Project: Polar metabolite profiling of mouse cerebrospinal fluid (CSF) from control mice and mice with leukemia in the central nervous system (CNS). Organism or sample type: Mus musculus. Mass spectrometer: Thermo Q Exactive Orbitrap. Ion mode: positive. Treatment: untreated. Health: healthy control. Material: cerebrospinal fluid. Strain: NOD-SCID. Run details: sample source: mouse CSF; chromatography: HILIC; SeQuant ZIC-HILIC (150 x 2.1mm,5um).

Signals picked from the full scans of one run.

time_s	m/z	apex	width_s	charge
642	247.128	2.8e5	8	-
642	144.102	2.6e5	8	-
642	164.008	2.2e5	6	-
643	201.050	9.8e5	14	-
643	174.131	7.0e5	41	-
643	280.193	5.8e5	49	-
643	353.107	4.2e5	35	-
643	194.044	4.1e5	25	-
643	431.079	3.8e5	33	-
643	358.076	3.5e5	102	-
643	379.086	3.0e5	53	-
643	284.076	2.9e5	18	-
643	119.089	2.6e5	27	-
643	425.092	2.2e5	14	-
645	426.123	6.1e5	49	-
645	182.044	5.3e5	56	-
645	208.045	5.3e5	32	-
645	367.076	3.9e5	18	-
645	343.233	3.7e5	64	-
645	230.053	3.3e5	13	-
645	189.066	3.2e5	159	-
645	468.134	3.1e5	64	-
645	522.202	2.7e5	11	-
645	108.044	2.6e5	25	-
645	364.098	2.4e5	19	-
646	391.086	1.4e6	21	-
646	244.045	1.2e6	22	-
646	390.102	7.7e5	70	-
646	365.118	6.2e5	40	-
646	454.154	6.1e5	21	-
646	402.102	4.9e5	75	-
646	335.096	4.8e5	33	-
646	270.060	3.8e5	30	-
646	314.087	3.7e5	45	-
646	414.123	3.6e5	49	-
646	337.123	3.5e5	64	-
646	279.118	3.3e5	19	-
646	414.102	3.1e5	70	-
646	261.060	2.7e5	10	-
646	226.071	2.7e5	45	-
